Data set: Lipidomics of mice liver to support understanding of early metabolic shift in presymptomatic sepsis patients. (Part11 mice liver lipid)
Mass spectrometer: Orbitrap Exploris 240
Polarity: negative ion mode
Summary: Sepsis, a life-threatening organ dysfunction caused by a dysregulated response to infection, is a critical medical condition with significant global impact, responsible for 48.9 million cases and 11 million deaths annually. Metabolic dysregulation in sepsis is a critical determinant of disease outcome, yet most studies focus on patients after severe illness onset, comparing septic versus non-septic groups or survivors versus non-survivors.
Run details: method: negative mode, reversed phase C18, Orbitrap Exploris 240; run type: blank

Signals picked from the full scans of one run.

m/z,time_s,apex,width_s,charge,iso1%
227.894,721,1.0e5,5,-,-
212.911,721,9.8e4,4,-,-
249.978,750,3.6e5,3,1,11
215.868,750,3.5e5,3,-,-
235.926,750,3.1e5,3,-,-
239.949,750,2.8e5,3,-,-
225.897,750,2.7e5,3,-,-
217.865,750,2.5e5,3,-,-
229.920,750,2.2e5,3,-,-
231.932,750,1.7e5,3,-,-
231.918,750,1.2e5,5,-,-
227.894,750,9.5e4,4,-,-
352.853,751,1.6e5,4,-,-
200.859,751,9.5e4,7,-,-
225.897,766,1.1e5,3,-,-
261.892,782,1.1e5,63,-,-
492.109,789,1.3e5,26,1,23
212.911,789,9.4e4,170,-,-
1169.234,791,8.4e5,4,-,-
1180.129,791,2.0e5,5,1,79
239.060,791,2.0e5,4,-,-
1089.242,791,1.9e5,3,1,102
1116.262,791,1.3e5,4,1,110
1178.129,791,1.3e5,6,1,102
201.071,791,1.0e5,14,-,-
1170.235,792,9.8e5,3,1,91
493.242,792,7.0e5,26,-,-
1099.271,792,4.8e5,4,1,92
299.002,792,3.5e5,110,-,-
1091.240,792,2.4e5,3,1,75
223.028,792,1.9e5,5,-,-
1167.258,792,1.2e5,4,1,92
203.074,792,9.2e4,14,-,-
203.087,792,2.3e5,16,-,-
966.195,792,1.2e5,3,1,77
430.859,792,1.1e5,140,-,-
203.082,792,1.0e5,6,-,-
965.195,792,9.8e4,4,-,-
313.078,792,9.1e4,5,-,-
259.934,793,1.1e5,265,-,-
498.847,793,9.5e4,173,-,-
271.007,794,9.0e4,14,-,-
504.135,795,9.1e4,24,-,-
607.328,800,3.1e5,41,1,44
502.137,800,1.3e5,26,-,-
494.245,800,2.1e5,25,-,-
491.359,801,2.2e5,42,-,-
565.281,801,1.4e5,31,1,36
609.557,802,1.8e5,7,1,45
626.547,802,9.3e4,9,1,44
599.527,803,1.0e5,6,1,38
1025.162,804,1.3e5,7,1,102
492.362,805,9.6e4,37,-,-
692.340,808,1.8e5,3,1,34
232.915,809,1.4e5,189,-,-
965.194,809,1.8e5,3,1,80
1079.187,809,1.0e5,4,1,66
242.943,811,6.1e5,853,-,-
644.851,811,1.4e5,123,-,-
952.235,812,1.2e5,3,1,83
951.233,812,1.2e5,3,-,-
370.886,816,9.7e4,28,-,-
310.931,817,4.0e5,280,-,-
1164.260,817,2.1e5,3,1,98
239.060,817,1.7e5,4,-,-
1252.149,817,1.1e5,3,1,81
313.078,817,9.1e4,5,-,-
1243.254,817,7.3e5,3,1,107
1173.290,817,4.5e5,3,1,111
223.028,817,1.9e5,5,-,-
1192.278,817,1.7e5,3,1,50
1163.261,817,1.5e5,3,-,-
1254.148,817,1.5e5,4,1,87
1190.278,817,1.2e5,3,1,99
1241.279,817,1.2e5,4,1,118
1264.177,817,1.0e5,3,1,74
566.835,817,9.8e4,61,-,-
738.369,819,8.9e4,4,-,-
729.473,820,2.4e5,4,1,41
657.512,820,1.7e5,4,1,37
725.500,820,1.6e5,3,1,45
728.339,820,1.3e5,4,1,40
300.902,828,1.4e5,238,-,-
1239.279,836,1.3e5,3,1,89
1317.274,836,4.1e5,4,1,102
1247.309,836,2.4e5,4,1,119
1237.280,836,1.1e5,3,1,97
239.060,836,1.0e5,5,-,-
1264.298,836,8.8e4,3,1,110
1328.168,837,1.1e5,4,1,91
637.589,844,1.1e5,5,1,43
720.371,845,9.7e4,4,1,40
1402.187,852,8.7e4,4,-,-
1391.295,853,2.5e5,4,1,127
1321.328,853,1.9e5,3,1,108
223.028,853,1.4e5,5,-,-
1313.297,853,1.1e5,3,1,66
685.543,855,4.6e5,3,1,38
757.505,855,4.5e5,3,1,40
758.369,855,1.6e5,5,1,38
756.372,855,1.3e5,5,1,42
766.400,855,1.2e5,5,1,60
684.547,855,1.0e5,3,-,-
378.918,856,4.2e5,295,1,7
753.531,856,3.7e5,4,1,44
702.533,856,1.0e5,3,1,46
675.515,856,9.8e4,3,-,-
752.534,856,8.9e4,3,-,-
1465.315,867,1.8e5,3,1,116
1395.346,867,1.0e5,3,1,106
368.889,880,1.8e5,302,-,-
713.574,886,2.2e5,4,1,43
784.404,886,8.7e4,3,1,42
781.562,887,2.1e5,4,1,36
785.536,887,1.5e5,5,1,45
436.877,915,1.3e5,267,-,-
395.908,942,9.2e4,303,-,-
446.906,953,2.5e5,314,-,-
640.839,960,1.2e5,246,-,-
352.912,967,9.1e4,166,-,-
582.880,1010,2.0e5,286,-,-
572.852,1011,1.3e5,271,-,-
226.966,1011,2.1e5,295,-,-
491.359,1012,1.8e5,14,1,45
650.867,1012,1.5e5,247,-,-
504.864,1013,1.2e5,305,-,-
919.709,1013,1.3e5,7,1,77
718.854,1013,1.2e5,170,-,-
708.826,1020,9.0e4,205,-,-
297.153,1096,1.5e5,235,-,-
227.493,1098,1.9e5,3,-,-
377.273,1115,2.0e5,266,-,-
325.184,1139,3.0e5,353,-,-
339.200,1145,1.6e5,272,-,-
277.184,1150,9.0e4,153,-,-
421.226,1152,1.2e5,217,-,-
357.877,1153,9.6e4,66,-,-
585.830,1159,9.0e4,103,-,-
231.932,1163,2.6e5,210,-,-
298.887,1169,1.3e5,197,-,-
261.892,1178,9.6e4,11,-,-
379.156,1181,1.1e5,179,1,28
228.903,1183,1.3e5,204,-,-
432.865,1192,1.2e5,186,-,-
394.891,1196,1.1e5,6,-,-
255.922,1204,1.4e5,191,-,-
502.850,1213,1.1e5,130,-,-
296.890,1217,2.0e5,245,-,-
393.171,1219,1.1e5,197,-,-
527.872,1221,1.6e5,133,-,-
663.846,1224,1.4e5,93,-,-
364.877,1224,1.3e5,200,-,-
459.884,1224,1.3e5,154,-,-
401.925,1226,2.6e5,158,-,-
568.840,1234,1.9e5,108,-,-
595.859,1236,1.6e5,125,-,-
391.897,1236,1.5e5,153,-,-
333.938,1236,3.4e5,176,-,-
689.848,1236,9.0e4,23,-,-
265.951,1239,2.7e5,190,-,-
323.909,1239,1.9e5,185,-,-
537.901,1241,2.3e5,113,-,-
469.913,1244,2.6e5,117,-,-
394.890,1246,1.4e5,5,-,-
434.862,1246,9.1e4,118,-,-
458.867,1253,9.4e4,78,-,-
367.906,1255,3.5e5,162,-,-
299.919,1255,1.6e5,185,-,-
435.894,1256,2.3e5,117,-,-
500.852,1257,1.7e5,125,-,-
512.927,1257,8.9e4,8,-,-
570.837,1257,1.1e5,112,-,-
238.932,1258,5.4e5,229,-,-
503.881,1258,2.1e5,92,-,-
580.866,1258,1.9e5,64,-,-
376.903,1258,1.6e5,107,-,-
731.833,1258,1.5e5,56,-,-
706.811,1258,1.5e5,7,-,-
306.919,1259,6.9e5,194,-,-
442.894,1259,5.4e5,82,-,-
374.906,1259,4.8e5,107,-,-
605.888,1259,2.5e5,89,-,-
308.916,1259,2.2e5,119,-,-
240.929,1259,2.0e5,189,-,-
636.827,1259,1.9e5,95,-,-
772.802,1259,1.7e5,66,-,-
638.824,1259,1.4e5,27,-,-
526.854,1259,1.2e5,104,-,-
867.806,1259,1.1e5,14,-,-
840.789,1259,1.1e5,26,-,-
908.777,1259,1.1e5,8,-,-
799.820,1259,1.1e5,57,-,-
578.869,1259,6.4e5,56,-,-
510.881,1259,5.7e5,99,-,-
646.856,1259,5.2e5,50,1,12
782.830,1259,4.0e5,6,1,16
716.841,1259,2.1e5,6,-,-
704.814,1259,1.8e5,84,-,-
444.891,1259,1.7e5,67,-,-
976.763,1259,1.2e5,4,-,-
692.849,1259,1.1e5,7,-,-
707.844,1259,1.1e5,8,-,-
215.868,1259,9.2e4,6,-,-
935.794,1259,9.2e4,5,-,-
714.843,1260,6.0e5,6,-,-
850.817,1260,2.7e5,8,1,32
673.875,1260,2.2e5,78,-,-
512.878,1260,1.8e5,97,-,-
571.869,1260,1.8e5,9,-,-
1122.767,1260,1.8e5,4,-,-
741.860,1260,1.8e5,11,-,-
352.912,1260,1.6e5,6,-,-
624.861,1260,1.6e5,4,-,-
800.804,1260,1.2e5,5,-,-
664.828,1260,1.2e5,5,-,-
639.856,1260,1.2e5,16,-,-
760.836,1260,1.2e5,5,-,-
556.874,1260,9.3e4,8,-,-
732.816,1260,9.1e4,12,-,-
203.087,1260,3.2e5,9,-,-
918.806,1260,2.4e5,6,-,-
662.830,1260,2.3e5,9,-,-
507.876,1260,2.0e5,4,-,-
439.888,1260,2.0e5,9,-,-
906.841,1260,1.9e5,5,-,-
779.824,1260,1.8e5,5,-,-
711.838,1260,1.5e5,6,-,-
1054.780,1260,1.4e5,5,-,-
828.823,1260,1.1e5,5,-,-
988.792,1260,1.1e5,4,-,-
762.838,1260,9.4e4,7,-,-
248.960,1261,3.0e6,14,1,4
520.910,1261,2.2e6,7,1,11
656.885,1261,1.6e6,7,1,13
362.941,1261,1.5e6,8,1,19
724.872,1261,1.3e6,6,1,14
202.079,1261,1.3e6,9,1,11
792.860,1261,9.8e5,5,1,13
566.903,1261,5.5e5,7,1,30
634.890,1261,5.0e5,7,1,27
498.916,1261,5.0e5,5,1,17
430.928,1261,4.7e5,7,-,-
770.865,1261,4.1e5,5,1,26
838.853,1261,3.6e5,5,-,-
944.808,1261,3.5e5,5,1,35
996.822,1261,3.3e5,5,-,-
866.798,1261,3.2e5,7,-,-
1012.795,1261,2.5e5,5,1,46
371.901,1261,2.4e5,8,-,-
400.909,1261,2.2e5,8,-,-
643.850,1261,2.1e5,5,-,-
1058.791,1261,2.0e5,6,-,-
1064.812,1261,1.9e5,6,-,-
203.074,1261,1.7e5,6,-,-
986.793,1261,1.7e5,6,-,-
756.822,1261,1.6e5,7,-,-
1074.765,1261,1.6e5,6,-,-
974.827,1261,1.6e5,5,-,-
757.833,1261,1.5e5,5,-,-
847.811,1261,1.4e5,6,1,85
834.841,1261,1.4e5,4,-,-
1148.770,1261,1.3e5,6,-,-
1132.799,1261,1.3e5,6,-,-
980.777,1261,1.2e5,9,-,-
923.821,1261,1.2e5,5,-,-
964.799,1261,1.2e5,4,-,-
575.863,1261,1.2e5,7,-,-
920.808,1261,1.1e5,3,-,-
954.766,1261,1.0e5,5,-,-
402.885,1261,1.0e5,7,-,-
896.811,1261,1.0e5,5,-,-
960.783,1261,1.0e5,7,1,87
915.798,1261,9.5e4,7,-,-
936.782,1261,9.1e4,5,-,-
316.948,1262,3.0e6,8,1,7
588.897,1262,2.5e6,6,1,12
452.922,1262,2.2e6,7,1,9
384.935,1262,2.2e6,7,1,6
226.966,1262,9.5e5,11,1,14
294.953,1262,9.4e5,9,1,21
604.871,1262,8.9e5,5,-,-
860.847,1262,7.2e5,6,1,17
582.880,1262,7.1e5,7,-,-
536.884,1262,7.0e5,6,-,-
672.858,1262,6.7e5,5,-,-
740.846,1262,6.1e5,5,-,-
808.834,1262,6.0e5,5,1,24
786.841,1262,4.7e5,6,1,30
928.835,1262,4.4e5,6,-,-
468.896,1262,4.2e5,7,-,-
876.821,1262,4.2e5,5,1,31
702.877,1262,4.1e5,7,1,38
854.829,1262,4.0e5,6,1,33
343.995,1262,2.8e5,12,-,-
798.809,1262,2.6e5,7,-,-
990.804,1262,2.6e5,6,-,-
934.785,1262,2.6e5,7,-,-
824.807,1262,2.1e5,4,-,-
666.841,1262,1.9e5,7,-,-
332.922,1262,1.8e5,7,-,-
1070.759,1262,1.8e5,5,-,-
900.823,1262,1.7e5,4,-,-
1080.785,1262,1.6e5,5,-,-
1006.779,1262,1.6e5,5,-,-
201.071,1262,1.4e5,6,-,-
1126.778,1262,1.4e5,5,-,-
620.846,1262,1.3e5,5,-,-
688.833,1262,1.3e5,5,-,-
1138.748,1262,1.3e5,7,-,-
1086.739,1262,1.3e5,4,-,-
892.796,1262,1.2e5,6,1,66
552.858,1262,1.0e5,5,-,-
674.860,1262,9.6e4,5,-,-
264.934,1262,9.1e4,7,-,-
408.934,1262,9.0e4,9,-,-
968.810,1262,8.8e4,5,-,-
378.918,1262,7.2e5,9,-,-
650.867,1262,6.5e5,6,1,11
514.893,1262,6.0e5,8,-,-
718.854,1262,5.9e5,6,1,18
310.931,1262,4.0e5,16,-,-
730.823,1262,2.8e5,8,-,-
734.828,1262,2.6e5,4,1,35
870.803,1262,2.5e5,3,1,57
802.816,1262,2.2e5,6,-,-
950.763,1262,2.1e5,5,-,-
776.816,1262,1.9e5,7,-,-
814.788,1262,1.6e5,6,-,-
712.838,1262,1.5e5,9,-,-
708.829,1262,1.5e5,8,-,-
909.782,1262,1.4e5,4,1,50
912.791,1262,1.4e5,9,-,-
530.867,1262,1.4e5,9,-,-
1028.771,1262,1.3e5,5,-,-
394.891,1262,1.0e5,9,-,-
1142.756,1262,9.9e4,4,-,-
922.817,1263,2.9e5,5,-,-
1002.773,1263,2.2e5,7,1,35
598.854,1263,1.9e5,8,-,-
844.803,1263,1.5e5,7,-,-
696.860,1263,1.4e5,9,-,-
431.930,1263,1.4e5,7,-,-
640.842,1263,1.3e5,10,-,-
678.814,1263,1.2e5,6,-,-
764.848,1263,1.2e5,8,-,-
984.786,1263,1.2e5,6,-,-
780.826,1263,1.1e5,10,-,-
1048.767,1263,1.0e5,6,-,-
1096.759,1263,1.0e5,5,-,-
610.827,1263,9.1e4,7,-,-
446.905,1264,4.6e5,8,-,-
322.904,1264,2.9e5,9,-,-
526.867,1264,2.4e5,7,-,-
390.892,1264,2.4e5,7,-,-
594.855,1264,2.2e5,5,-,-
882.775,1264,1.9e5,5,-,-
938.790,1264,1.6e5,6,-,-
928.771,1264,1.6e5,8,-,-
746.801,1264,1.1e5,5,-,-
832.835,1264,9.5e4,6,-,-
583.885,1264,8.8e4,9,-,-
254.917,1264,3.2e5,9,-,-
458.880,1264,2.1e5,7,-,-
724.810,1264,1.6e5,6,-,-
560.886,1264,1.6e5,17,-,-
792.796,1264,1.5e5,7,-,-
572.855,1264,1.2e5,12,-,-
628.873,1264,1.1e5,13,-,-
916.798,1264,1.0e5,7,-,-
996.761,1265,1.2e5,9,-,-
860.783,1265,1.2e5,9,-,-
644.850,1265,1.1e5,17,-,-
542.840,1265,1.0e5,7,-,-
922.756,1265,9.5e4,5,-,-
391.887,1265,9.2e4,4,-,-
656.825,1266,1.5e5,8,-,-
588.837,1266,1.4e5,7,-,-
520.850,1266,1.2e5,12,-,-
452.862,1268,1.3e5,15,-,-
384.874,1268,1.3e5,18,-,-
492.898,1269,1.1e5,23,-,-
249.978,1272,1.1e6,3,1,8
235.926,1272,9.5e5,3,1,5
239.949,1272,7.9e5,3,-,-
225.897,1272,7.2e5,3,-,-
215.868,1272,5.8e5,3,-,-
217.866,1272,3.7e5,3,-,-
229.921,1272,3.2e5,5,-,-
352.853,1272,2.5e5,5,-,-
241.946,1272,2.5e5,3,-,-
227.894,1272,2.4e5,3,-,-
205.988,1272,2.2e5,4,-,-
420.841,1272,1.9e5,8,-,-
231.918,1272,1.9e5,5,-,-
252.927,1272,1.1e5,5,-,-
576.863,1273,1.5e5,24,-,-
272.959,1274,1.7e5,22,-,-
582.820,1274,1.0e5,16,-,-
424.911,1277,1.4e5,24,-,-
356.923,1279,1.2e5,32,-,-
